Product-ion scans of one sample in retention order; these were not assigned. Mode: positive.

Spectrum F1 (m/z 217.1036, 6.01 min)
**up to 5%** 200.0996, 207.8224
**5 to 30%** 82.0308, 104.0096, 117.0857, 133.9285, 150.1239, 153.0885, 189.0982, 193.0087
**over 30%** 217.1042

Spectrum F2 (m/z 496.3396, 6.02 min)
**5 to 30%** 95.0658, 98.0628, 99.0791, 104.1090, 105.1278, 128.9753, 217.0954, 268.1016, 271.0886, 285.1257, 309.1661, 334.2520, 366.1479, 370.7848, 424.1749, 494.3729
**over 30%** 184.0707, 496.3372

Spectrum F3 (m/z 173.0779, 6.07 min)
**5 to 30%** 120.1455, 120.8570
**over 30%** 114.0907, 148.9814, 173.0809

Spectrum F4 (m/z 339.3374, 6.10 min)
**5 to 30%** 80.9505, 85.0987, 109.0971, 147.0633, 163.1451, 214.1181, 249.1890, 277.2187, 299.1648, 304.1081, 317.0328, 321.0956, 322.3044
**over 30%** 111.1165, 248.0761, 290.0894, 337.1028, 339.3375

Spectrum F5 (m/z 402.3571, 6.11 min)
**5 to 30%** 109.1033, 129.0997, 131.1135, 133.0648, 135.1162, 137.1366, 141.0500, 251.1196, 255.2162, 256.7972, 259.1219, 284.2669, 295.2011, 319.2134, 331.1518, 361.1816
**over 30%** 283.2640, 402.3567

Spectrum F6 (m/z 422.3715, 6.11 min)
**5 to 30%** 99.0795, 157.0823, 167.0304, 198.0884, 210.1767, 232.0771, 250.1344, 278.2547, 283.1789, 322.3077, 324.3312, 360.3319, 402.3599, 403.3277
**over 30%** 348.3241, 376.3199, 377.3230, 422.3752

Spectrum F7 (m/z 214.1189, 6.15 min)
**over 30%** 108.0900, 160.9833, 177.0932, 194.9942, 196.1091, 214.1183

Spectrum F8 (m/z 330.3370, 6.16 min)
**5 to 30%** 191.0361, 211.0680, 328.3155
**over 30%** 86.0679, 111.1121, 149.0152, 149.0577, 152.0349, 159.1145, 170.0267, 257.1347, 276.1433, 282.3154, 288.6819, 305.1867, 310.6711, 313.3260, 330.3344

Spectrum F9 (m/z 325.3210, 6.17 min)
**5 to 30%** 111.1191, 121.0623, 125.0965, 132.0964, 182.1855, 186.1055, 194.0737, 204.0677, 212.0832, 214.1264, 235.1283, 267.1585, 267.2625, 268.0203, 282.3174, 289.7065, 320.6819
**over 30%** 325.3209

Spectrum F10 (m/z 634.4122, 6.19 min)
**over 30%** 89.0613, 137.1318, 154.0845, 173.0971, 269.1477, 317.0924, 368.3426, 374.2346, 417.3237, 423.1969, 436.3405, 454.3489, 455.3501, 489.7715, 530.2085, 609.3489, 616.3987, 620.4614

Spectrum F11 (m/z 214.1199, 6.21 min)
**5 to 30%** 143.9978
**over 30%** 100.0396, 115.9590, 126.9691, 137.1295, 144.9944, 163.0458, 178.1770, 187.0887, 191.9854, 192.0929, 193.0005, 194.1069, 195.1721, 196.1232, 197.1547

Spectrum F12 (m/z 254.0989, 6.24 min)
**over 30%** 105.0727, 111.0472, 113.0993, 116.0017, 127.1102, 148.0822, 172.0947, 173.1022, 193.9351, 194.0819, 195.0942, 200.0770, 214.1191, 237.2250, 242.1521, 248.0066, 252.1884, 254.0994

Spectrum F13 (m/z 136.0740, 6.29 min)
**up to 5%** 112.0197, 122.6649
**over 30%** 124.0583, 136.0717

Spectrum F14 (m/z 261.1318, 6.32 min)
**up to 5%** 192.8436
**5 to 30%** 165.1628, 169.0513, 178.9932, 180.1388, 181.0098, 183.0457, 184.1044, 192.1457, 200.9927, 239.0935, 243.1626, 247.0815, 259.1159
**over 30%** 261.1318

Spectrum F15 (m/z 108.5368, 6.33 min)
**5 to 30%** 86.0239, 97.0145, 97.1438, 97.5145
**over 30%** 95.0273, 98.5111

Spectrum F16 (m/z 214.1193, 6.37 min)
**over 30%** 95.0833, 123.0810, 141.0498, 143.1092, 170.0915, 170.1512, 171.8437, 172.9845, 185.1249, 186.1434, 187.0261, 190.0371, 196.1266, 197.0430, 198.1161, 202.0533

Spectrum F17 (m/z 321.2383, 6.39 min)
**5 to 30%** 110.1147
**over 30%** 127.0833, 131.0677, 139.1085, 175.1512, 233.0657, 263.2406, 277.0955, 281.2512, 291.1496, 319.2164, 321.2402

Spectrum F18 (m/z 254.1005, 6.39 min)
**over 30%** 87.0445, 87.0593, 123.0391, 138.1324, 151.0899, 157.1219, 170.9950, 172.0940, 172.1226, 194.0431, 195.1747, 208.0603, 214.1234, 217.1187, 217.1949, 219.2206, 221.1537, 229.9951

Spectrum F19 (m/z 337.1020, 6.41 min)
**5 to 30%** 155.1098, 168.1756, 171.1459, 181.9949, 220.1881, 277.0030, 277.2876, 278.9156, 281.8385, 291.3160, 293.0730, 295.2281, 299.1112, 314.1642, 319.2816, 335.1233, 335.2414
**over 30%** 337.1039

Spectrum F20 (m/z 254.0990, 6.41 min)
**over 30%** 87.0425, 110.1106, 137.1341, 172.0968, 172.9767, 173.0133, 173.1049, 173.1886, 176.0338, 202.1240, 214.1135, 214.1322, 220.0553, 231.1424, 232.1242, 239.1574, 246.1784, 254.0991

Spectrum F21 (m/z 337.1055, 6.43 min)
**5 to 30%** 96.0475, 111.1166, 135.1164, 140.0438, 142.9432, 153.0470, 177.1016, 208.8474, 211.1466, 222.2319, 254.8609, 303.0967, 318.2413, 327.6844, 334.1801, 335.3405
**over 30%** 335.1253, 337.1079

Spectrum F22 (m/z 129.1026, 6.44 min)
**over 30%** 110.0045, 129.0990

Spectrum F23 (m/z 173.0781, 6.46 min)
**up to 5%** 124.0139, 130.0776
**5 to 30%** 101.0046, 135.9635
**over 30%** 114.0871, 151.0099, 154.9270, 156.0675, 169.9520, 173.0788

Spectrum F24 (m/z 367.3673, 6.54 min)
**over 30%** 83.0877, 91.0557, 100.0416, 155.1768, 173.1260, 194.0794, 241.1573, 254.0953, 267.0840, 301.1403, 320.3369, 324.3224, 328.2313, 339.2068, 345.2045, 349.1730, 350.3459, 352.2932

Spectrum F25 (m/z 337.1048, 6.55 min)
**over 30%** 125.1278, 135.0931, 140.1048, 150.1583, 154.1557, 180.1465, 215.1199, 236.0716, 247.1280, 252.0373, 267.1913, 278.2490, 298.0845, 317.2203, 319.2988, 320.2694, 335.2092, 337.1035

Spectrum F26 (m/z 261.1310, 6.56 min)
**up to 5%** 173.9616
**5 to 30%** 119.0019, 136.0677, 173.1077, 184.1014, 206.8809, 220.9473, 227.1640, 244.1180, 259.1476
**over 30%** 143.9909, 261.1283

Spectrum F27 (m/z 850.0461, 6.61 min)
**5 to 30%** 380.2356, 391.9237, 439.3236, 563.9803, 661.1834, 673.2777, 700.4341, 789.3641, 799.1866
**over 30%** 255.0764, 268.9033, 353.2416, 397.1801, 406.3416, 430.3891, 509.3679, 807.9941, 850.0348

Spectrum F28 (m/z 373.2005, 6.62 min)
**over 30%** 101.0563, 115.0871, 133.0992, 137.0899, 165.1700, 176.1473, 215.1080, 259.1408, 261.2288, 282.2888, 285.1795, 332.1870, 339.2211, 353.2371, 355.3221, 356.2296, 371.3267, 373.1991

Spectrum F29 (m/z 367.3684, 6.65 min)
**5 to 30%** 99.1209, 127.1080, 170.1149, 185.0195, 187.0315, 249.2544, 251.1949, 263.2762, 308.1496, 319.1242, 344.8911, 350.3131, 350.3401, 351.3269, 365.3380
**over 30%** 327.1982, 365.1290, 367.3631

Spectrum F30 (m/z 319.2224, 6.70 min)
**over 30%** 111.1186, 123.1209, 151.1025, 181.0121, 191.1765, 193.1222, 198.1359, 199.0353, 229.8688, 247.1467, 248.2450, 283.2680, 285.2301, 297.1240, 302.9405, 304.2604, 317.1265, 319.2227

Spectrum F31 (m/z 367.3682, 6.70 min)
**over 30%** 83.0859, 86.1067, 91.0576, 107.0738, 136.8527, 166.1553, 168.0417, 178.0756, 187.0345, 212.2397, 243.2117, 297.1788, 326.1849, 331.2784, 365.1349, 365.2928, 365.3232, 367.3659

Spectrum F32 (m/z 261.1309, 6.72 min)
**up to 5%** 151.0342
**5 to 30%** 98.0551, 119.0474, 141.0501, 143.0548, 155.1125, 162.1055, 184.0960, 191.1024, 217.1514, 244.0839, 245.1224
**over 30%** 261.1332

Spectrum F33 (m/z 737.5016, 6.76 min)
**up to 5%** 175.1174, 257.2373, 363.0812, 431.6982, 522.1282, 536.1868, 715.4052, 735.3559, 735.3733
**5 to 30%** 218.0666, 367.3023, 433.0252, 470.3449, 580.8720, 614.2727, 733.5500, 734.5563
**over 30%** 737.5007

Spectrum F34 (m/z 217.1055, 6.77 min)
**5 to 30%** 147.0537, 158.0757, 170.9929, 173.0268, 174.9570, 194.9836, 207.1527, 213.0401
**over 30%** 199.1056, 217.1047

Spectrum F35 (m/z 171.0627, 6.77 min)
**5 to 30%** 93.0568, 111.0558, 130.9748, 135.9241, 141.9702, 168.0187
**over 30%** 153.9386, 171.0643

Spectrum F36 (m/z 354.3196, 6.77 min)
**over 30%** 84.9723, 97.1026, 100.0755, 117.0687, 129.0704, 139.1450, 172.0918, 195.1196, 213.0808, 217.0314, 220.9444, 278.2458, 284.1670, 309.2716, 331.3031, 337.3196, 352.3607, 354.3158

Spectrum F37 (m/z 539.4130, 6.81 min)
**over 30%** 89.0573, 112.1139, 133.0861, 177.1080, 198.1438, 220.1789, 221.1387, 222.1184, 249.1285, 257.2485, 371.1710, 397.1711, 451.5075, 453.3301, 498.4902, 537.3233, 537.3726, 539.4148

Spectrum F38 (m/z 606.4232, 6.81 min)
**5 to 30%** 84.0909, 141.1394, 156.0916, 165.1262, 185.1301, 191.0990, 260.2489, 307.2180, 308.0514, 337.1092, 350.2837, 395.1964, 504.1169, 547.2722, 548.1795, 603.4678, 604.4792
**over 30%** 606.4233

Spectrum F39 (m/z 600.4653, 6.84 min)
**over 30%** 89.0574, 97.0984, 133.0837, 139.1506, 161.1371, 175.1089, 194.9302, 195.1135, 205.1083, 240.1020, 294.2175, 304.2597, 381.2047, 440.1733, 499.3342, 583.4286, 586.2301, 600.4673

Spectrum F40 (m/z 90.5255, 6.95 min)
**over 30%** 79.0156, 86.0144, 88.0220

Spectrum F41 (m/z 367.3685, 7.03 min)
**5 to 30%** 123.0923, 140.0036, 150.1339, 253.2382, 273.2637, 279.1684, 279.2581, 297.1893, 308.1955, 316.2084, 324.3226, 325.1948, 343.2174, 343.7166, 350.3458, 365.1243, 365.2284
**over 30%** 367.3658

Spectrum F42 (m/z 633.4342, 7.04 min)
**5 to 30%** 85.0988, 105.0343, 195.0715, 219.1749, 224.1508, 332.1552, 361.1707, 371.2990, 470.2288, 485.3474, 513.3630, 518.2922, 553.3619, 591.3895, 612.8350, 631.5308
**over 30%** 631.4191, 633.4302

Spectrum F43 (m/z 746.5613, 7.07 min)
**5 to 30%** 107.9726, 117.0947, 133.0854, 227.2334, 239.0875, 247.1504, 271.2651, 283.1595, 405.9220, 441.2814, 459.2058, 473.1352, 507.4193, 513.2852, 721.4600, 744.3434
**over 30%** 729.5396, 746.5594

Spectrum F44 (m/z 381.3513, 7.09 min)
**over 30%** 95.0875, 97.1008, 119.0876, 132.0923, 135.1166, 137.1323, 187.0296, 215.1788, 241.2259, 253.1502, 253.2071, 273.2564, 308.1369, 337.3136, 347.3411, 352.1897, 363.2410, 381.3514

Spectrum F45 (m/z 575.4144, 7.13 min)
**up to 5%** 91.0540, 157.0976, 221.1546, 354.3382, 410.3724, 476.2670, 573.3836
**5 to 30%** 115.0939, 121.1109, 337.3244, 360.2798, 397.8589, 398.3506, 415.3530, 428.2769, 572.9742
**over 30%** 397.3484, 575.4127

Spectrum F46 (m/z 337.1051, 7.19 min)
**5 to 30%** 177.0075, 210.2258, 219.0203, 259.0324
**over 30%** 95.0873, 97.0986, 134.0875, 158.9944, 171.1436, 183.1531, 187.0944, 255.2004, 269.1481, 278.1761, 294.7198, 317.1071, 319.2811, 337.1031

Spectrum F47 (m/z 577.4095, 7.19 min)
**5 to 30%** 129.0975, 149.0179, 150.1364, 155.0630, 173.0581, 229.2183, 285.1699, 334.2162, 398.3449, 400.2492, 400.3486, 470.3534, 472.7885, 487.3464, 574.5925, 577.4103
**over 30%** 397.3426, 575.4113

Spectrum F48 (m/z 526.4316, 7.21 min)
**5 to 30%** 172.0966, 193.1220, 326.2672, 420.3510, 427.2023
**over 30%** 109.1011, 221.1467, 311.2111, 327.2267, 338.1198, 394.3044, 465.3856, 468.3067, 485.2981, 509.4037, 510.4161, 524.4244, 526.4335

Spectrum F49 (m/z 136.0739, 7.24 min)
**5 to 30%** 94.0681, 117.9607
**over 30%** 136.0737

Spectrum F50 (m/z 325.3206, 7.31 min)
**5 to 30%** 85.0985, 95.0852, 133.0830, 143.1179, 200.1726, 286.2783, 323.3005
**over 30%** 111.1205, 138.8952, 167.0481, 210.9005, 236.9517, 251.1696, 263.0858, 263.2245, 268.2611, 272.1830, 325.3168

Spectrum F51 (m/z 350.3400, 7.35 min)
**5 to 30%** 95.0833, 123.1141, 167.0328, 177.0879, 177.1673, 183.1474, 186.0675, 235.1222, 263.1440, 277.2115, 294.1598, 304.2774, 317.2978, 318.6769, 319.2948, 333.3055, 348.3335
**over 30%** 350.3394

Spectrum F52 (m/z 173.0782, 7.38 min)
**5 to 30%** 114.0908, 149.0734
**over 30%** 173.0783

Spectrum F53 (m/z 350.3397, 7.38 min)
**5 to 30%** 111.0765, 119.0798, 140.9861, 141.1278, 230.1400, 236.0560, 305.2511, 307.1279, 327.1656, 333.2852
**over 30%** 99.0517, 99.1170, 249.1226, 253.0480, 311.1935, 330.7174, 348.2795, 350.3436

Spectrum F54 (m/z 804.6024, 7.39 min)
**5 to 30%** 127.1484, 133.0854, 177.1105, 178.1159, 192.9452, 242.1212, 285.2667, 311.1878, 329.2726, 393.2312, 447.1168, 505.3683, 510.2967, 652.2817, 741.3948, 788.5628
**over 30%** 89.0582, 804.5984

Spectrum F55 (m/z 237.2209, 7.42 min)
**up to 5%** 186.8086
**5 to 30%** 85.0985, 93.0719, 149.1268, 181.1536, 192.1423
**over 30%** 95.0839, 109.1010, 113.1310, 219.1899, 219.2120, 237.2184

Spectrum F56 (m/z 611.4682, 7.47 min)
**over 30%** 89.0600, 114.1398, 117.0877, 127.1473, 133.0842, 177.1123, 177.1566, 205.1482, 241.2547, 261.2219, 265.1811, 415.2551, 437.3582, 472.3118, 497.3327, 595.2763, 608.9361, 611.4725

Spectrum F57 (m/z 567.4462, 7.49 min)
**5 to 30%** 140.0903, 175.0353, 197.2354, 221.1359, 222.1393, 231.0364, 233.1444, 268.1111, 314.1920, 371.2269, 372.2291, 409.3603, 451.3345, 505.0907
**over 30%** 89.0578, 133.0849, 177.1121, 567.4462

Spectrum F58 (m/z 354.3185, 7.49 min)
**over 30%** 99.0615, 113.0772, 118.0859, 142.1119, 145.0182, 182.1906, 183.2118, 230.1337, 277.2509, 310.1278, 319.3015, 331.2995, 332.3076, 333.3145, 337.2645, 345.1086, 352.3522, 354.3152

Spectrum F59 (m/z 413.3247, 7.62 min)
**5 to 30%** 97.1046, 107.0839, 109.1014, 151.1444, 166.0813, 177.1281, 187.0294, 198.1839, 283.2329, 290.0186, 318.3052, 331.7858, 386.3279, 395.2180, 397.3495, 411.3303, 411.3760
**over 30%** 413.3257

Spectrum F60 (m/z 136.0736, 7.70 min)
**5 to 30%** 135.0678
**over 30%** 135.0193, 135.0909, 136.0707

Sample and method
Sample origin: Homo sapiens
Acquired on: maXis
Preparation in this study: Skin swabs extracted; C18 reversed-phase LC-MS/MS, positive mode, maXis qTOF.
Run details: material: skin swab; method: C18 reversed-phase, positive mode, maXis
Data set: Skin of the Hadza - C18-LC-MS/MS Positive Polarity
